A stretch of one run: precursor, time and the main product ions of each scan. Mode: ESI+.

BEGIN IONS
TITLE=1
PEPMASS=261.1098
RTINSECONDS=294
127.1148 89
129.0113 76
131.0728 75
137.0698 85
140.1464 83
150.1017 78
153.1682 78
158.0130 93
163.0146 61
175.0233 90
181.0884 55
199.1028 72
245.0330 67
259.0899 67
259.2066 111
261.1112 999
END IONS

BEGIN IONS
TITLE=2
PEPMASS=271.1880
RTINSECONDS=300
135.1140 116
166.0783 70
166.9963 110
169.1071 68
178.9157 55
185.1208 55
195.1118 70
217.1677 81
243.0646 84
256.2198 54
269.1399 76
271.1864 999
END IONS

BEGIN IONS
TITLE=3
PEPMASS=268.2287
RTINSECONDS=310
143.0777 472
150.0851 572
172.9830 481
250.1921 745
251.1321 699
266.2023 409
266.2500 999
END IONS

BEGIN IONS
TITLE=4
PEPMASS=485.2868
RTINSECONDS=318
159.1200 313
227.1428 373
233.0804 337
233.1191 258
261.1110 999
262.1097 206
275.0902 186
317.1687 313
319.2448 309
323.1381 238
327.6799 234
337.2577 266
338.2538 270
374.7186 198
412.2797 531
413.2713 285
430.2908 396
448.2969 270
466.3181 602
467.3167 305
470.2968 234
485.2830 230
END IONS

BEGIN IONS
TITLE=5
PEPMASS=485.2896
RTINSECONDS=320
151.1051 70
186.1876 73
213.1636 82
227.1426 85
245.1129 163
257.0696 88
261.1092 999
262.1145 204
305.1611 59
319.2416 94
337.2562 115
344.6620 67
393.1114 62
411.0602 72
412.2808 108
413.2667 108
414.1644 70
430.2918 134
448.3121 96
466.3170 255
470.3257 71
475.7845 76
END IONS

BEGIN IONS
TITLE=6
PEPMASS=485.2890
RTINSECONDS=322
155.0866 105
213.1686 91
227.1432 92
233.0789 71
247.0986 72
249.1414 85
249.9860 125
261.1105 999
262.1133 129
272.1928 152
285.1117 92
302.1437 116
337.2556 103
338.2555 89
347.6567 105
412.2868 125
413.2731 207
430.2944 196
448.3141 112
466.3146 355
467.3173 78
470.2920 98
END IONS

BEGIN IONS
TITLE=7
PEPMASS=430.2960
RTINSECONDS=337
157.1006 128
158.0818 166
158.1028 88
170.1082 109
183.1136 105
185.1361 88
191.1428 80
199.1475 182
209.1298 132
213.1655 136
227.1422 138
227.1815 93
266.1954 85
295.2362 97
296.2403 90
302.1699 81
319.2412 206
337.2513 385
338.2586 193
412.2840 999
413.2854 229
430.2916 780
END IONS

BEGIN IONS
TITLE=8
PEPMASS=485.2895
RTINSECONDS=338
158.0815 92
199.1534 117
209.1371 228
210.1404 87
213.1659 91
227.1449 164
239.1780 97
319.2408 332
320.2436 101
337.2531 630
338.2580 180
412.2844 719
413.2733 282
414.2813 101
430.2947 659
431.2986 202
448.3076 241
449.3114 205
466.3164 999
467.3183 213
470.2852 285
485.2884 371
END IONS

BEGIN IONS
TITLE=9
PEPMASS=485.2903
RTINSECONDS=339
117.0697 119
199.1522 157
207.1511 113
210.1098 163
227.1431 170
319.2437 121
320.2526 163
337.2533 805
339.2591 150
412.2834 999
413.2684 274
413.2791 413
414.2787 232
430.2959 565
431.3011 333
448.3092 540
449.3065 141
466.3133 597
467.3224 399
470.2892 212
474.2647 141
485.2913 577
END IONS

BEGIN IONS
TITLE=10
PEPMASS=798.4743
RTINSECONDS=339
333.1627 91
335.1777 97
369.7262 86
412.2894 81
466.3101 88
467.3223 58
470.2834 65
488.1799 87
488.2973 999
489.2976 328
490.2687 55
490.3020 132
504.2542 61
505.2639 54
510.2742 70
783.4420 72
795.9727 86
END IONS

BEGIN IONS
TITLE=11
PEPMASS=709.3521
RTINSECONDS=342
163.1118 332
261.0801 286
279.0883 334
297.1040 224
357.0913 500
375.1033 644
393.1128 557
413.1503 123
431.1610 138
469.2128 197
483.2072 357
484.2089 198
505.1455 354
523.1581 174
541.1652 615
542.1707 160
579.2138 222
597.2296 601
598.2263 142
653.2874 999
654.2946 311
709.3492 327
END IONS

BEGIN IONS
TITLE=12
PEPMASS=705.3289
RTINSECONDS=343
149.0581 153
163.1122 192
261.0797 487
262.0829 97
279.0907 879
280.1004 122
297.1031 708
298.1071 98
357.0907 308
375.1013 387
376.1132 107
393.1111 398
413.1526 136
483.2048 999
484.2083 535
485.2061 184
505.1441 184
505.2398 103
541.1611 280
597.2252 329
653.2889 401
691.3351 102
END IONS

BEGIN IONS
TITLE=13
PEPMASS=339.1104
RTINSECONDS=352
113.1037 76
184.0880 76
237.9842 54
243.0389 70
257.1088 60
261.0798 57
293.0662 67
293.1692 66
294.1783 51
297.0894 69
299.1573 47
303.1528 62
323.1886 58
325.2221 77
337.1064 999
337.1992 181
337.2591 127
END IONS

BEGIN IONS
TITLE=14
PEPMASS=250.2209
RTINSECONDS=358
121.1021 159
124.0747 177
133.0692 151
133.1194 161
134.0826 151
136.0887 275
137.0954 225
149.0976 323
151.1084 270
156.9772 151
163.0805 164
163.1191 248
165.1263 235
171.1206 161
173.0998 225
177.1258 190
179.1032 161
203.1419 153
207.1359 151
235.1329 151
248.2024 211
250.2218 999
END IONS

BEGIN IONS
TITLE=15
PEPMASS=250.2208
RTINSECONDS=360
93.0699 159
117.0010 159
120.0900 132
124.0792 175
126.0967 165
135.0786 157
136.0884 340
147.1140 130
149.0982 243
152.0627 162
163.1051 140
164.1166 200
179.1075 130
189.0892 170
189.1238 116
191.1414 132
192.1111 127
203.1719 281
207.1355 121
248.1728 165
248.2117 265
250.2207 999
END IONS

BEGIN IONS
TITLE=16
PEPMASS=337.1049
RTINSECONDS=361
113.0726 35
129.0731 36
138.9952 45
159.0924 42
184.0756 27
189.0936 37
220.1059 36
236.9954 25
279.0850 28
279.2295 37
293.1761 61
306.0315 25
311.0902 25
315.0541 36
319.0789 35
320.0912 41
331.8766 35
335.0984 25
335.1282 25
335.1849 358
335.2932 133
337.1057 999
END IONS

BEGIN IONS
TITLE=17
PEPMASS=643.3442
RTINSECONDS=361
209.1138 90
264.1749 56
277.1053 63
278.9279 54
311.1884 36
331.1422 38
333.1662 999
334.1732 179
335.1842 457
336.1895 107
337.1061 387
338.1081 78
349.1754 55
351.1478 60
361.1687 65
444.2209 54
542.5707 59
622.2794 61
641.2772 37
END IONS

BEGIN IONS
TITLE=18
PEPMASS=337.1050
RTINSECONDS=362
117.0720 21
121.0308 25
157.0845 26
165.1289 26
196.0298 28
220.1039 55
221.1087 24
225.1083 29
249.1413 35
293.1677 48
295.1808 21
303.2347 20
303.6706 33
317.1687 36
318.2794 20
334.1352 25
334.1770 18
335.1830 881
335.2917 45
337.1062 999
END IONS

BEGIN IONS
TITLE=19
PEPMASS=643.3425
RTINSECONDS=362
193.0865 28
209.1191 26
232.1539 26
237.1201 65
239.1331 37
267.1985 34
277.1008 38
295.1869 64
296.2274 26
311.1886 66
318.0248 30
329.1686 52
330.1905 33
333.1689 999
334.1713 144
335.1279 51
335.1838 597
336.1851 100
337.1066 272
496.6983 29
499.2812 27
640.7158 30
END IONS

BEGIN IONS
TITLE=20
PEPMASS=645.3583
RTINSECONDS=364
186.1471 26
201.1273 28
240.1238 27
281.0954 24
296.1885 54
313.2252 22
331.1514 39
331.1727 35
333.1672 999
333.2617 26
334.1704 279
335.1839 658
336.1890 149
337.1044 572
337.1919 44
338.1070 98
350.1630 23
495.1654 26
616.0833 31
643.2601 43
643.3568 29
645.3512 21
END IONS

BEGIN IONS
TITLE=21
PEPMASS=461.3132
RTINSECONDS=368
124.9994 102
125.0447 48
166.0629 69
184.0733 999
185.0767 98
214.1100 49
231.0430 50
237.1477 43
259.1268 36
265.1772 31
307.1390 47
349.1795 32
429.1024 44
437.1920 33
452.6945 47
461.3117 293
END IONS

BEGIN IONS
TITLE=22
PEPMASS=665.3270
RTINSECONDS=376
297.0927 91
298.1004 102
299.0902 119
333.1677 226
334.1674 64
349.1399 125
353.0778 137
353.1144 82
354.1541 87
355.1493 999
356.1509 160
357.1557 126
367.1407 65
373.1626 94
469.0330 66
513.7015 67
643.3256 73
645.3201 68
646.3186 119
647.3247 81
663.2399 113
665.3225 123
END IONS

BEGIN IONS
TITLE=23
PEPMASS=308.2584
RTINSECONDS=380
111.0427 118
119.0866 46
125.0949 47
153.0555 165
163.0457 56
163.1135 80
181.0515 146
181.1231 78
191.1035 109
201.1018 48
209.1162 596
219.1046 71
233.2001 47
237.1135 999
248.1358 105
255.1240 359
265.1791 107
291.0740 60
293.0614 46
293.1739 115
306.1635 65
308.2612 124
END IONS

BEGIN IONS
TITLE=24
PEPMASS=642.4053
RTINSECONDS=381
138.0563 53
149.0568 95
197.1196 56
209.1278 58
237.1189 78
282.2752 83
311.1846 69
315.1557 46
318.2958 88
331.1542 77
332.1803 81
333.1671 999
334.1703 189
335.1924 55
335.2243 44
336.2290 47
337.1046 848
365.1158 65
532.8024 58
542.5928 58
640.3871 71
642.4041 250
END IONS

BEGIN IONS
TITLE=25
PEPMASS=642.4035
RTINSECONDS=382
133.0689 89
149.0608 281
181.0486 89
224.1138 84
237.1114 59
282.2745 68
300.2853 93
311.1804 68
312.1812 68
318.3025 124
330.1721 105
333.1677 999
334.1698 164
335.1747 145
337.1034 679
347.1379 82
349.0057 60
446.3492 56
642.4056 436
END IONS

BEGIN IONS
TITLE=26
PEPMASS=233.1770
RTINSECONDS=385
123.0798 168
125.0004 122
125.1340 71
133.1035 82
161.0608 201
175.1100 66
184.0742 999
185.0736 71
197.1619 80
197.9306 87
217.1544 67
224.1751 373
231.1086 60
END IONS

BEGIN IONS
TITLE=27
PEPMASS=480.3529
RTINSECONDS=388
97.0290 38
125.0007 46
152.0725 39
184.0734 682
186.0793 40
193.1223 65
251.1195 41
261.1140 39
264.2699 46
270.2848 50
282.2808 116
283.2851 45
300.2930 45
306.1917 50
318.3024 261
319.3006 71
333.1623 54
426.3263 41
455.1988 45
478.2087 46
478.4119 61
480.3514 999
END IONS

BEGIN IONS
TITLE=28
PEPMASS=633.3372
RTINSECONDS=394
184.0718 35
281.0936 49
299.1117 35
305.0949 43
317.1725 41
321.1278 37
335.1844 41
336.1883 61
337.1063 999
337.1732 52
338.1078 286
339.1087 75
339.1553 252
339.2794 54
340.1570 105
343.1367 35
422.1399 35
481.3235 40
540.2615 40
613.3364 75
614.3370 60
615.3316 41
END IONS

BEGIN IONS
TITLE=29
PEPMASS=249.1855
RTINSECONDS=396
107.0873 110
113.0522 202
119.0825 64
121.0276 74
125.0001 456
125.9626 68
136.0854 96
149.0562 127
150.1303 70
153.1028 65
164.0597 68
165.1313 74
177.1363 73
182.1260 74
184.0731 999
185.0766 104
207.1627 94
231.1832 107
240.1848 89
247.1305 106
247.1652 80
247.2063 95
END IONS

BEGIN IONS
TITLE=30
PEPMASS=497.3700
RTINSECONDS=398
125.0007 64
179.0130 59
184.0740 999
185.0751 88
229.0628 52
254.2252 52
262.7320 69
296.2945 47
315.1478 78
319.1706 60
332.3146 90
333.3219 68
337.1050 44
433.2363 67
449.2544 43
495.2733 44
495.3701 109
497.3700 424
END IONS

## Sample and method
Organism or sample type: Tunicata
Instrument: Bruker Maxis qTOF
Preparation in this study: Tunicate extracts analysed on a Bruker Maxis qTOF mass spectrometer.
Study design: Extracts of South African tunicates were profiled by LC-MS/MS for molecular networking. The runs are individual collected specimens with no designed comparison.
Material: tunicate extract
Method: Bruker Maxis qTOF
Setting: South Africa marine collection
Study: South African Tunicate Collection
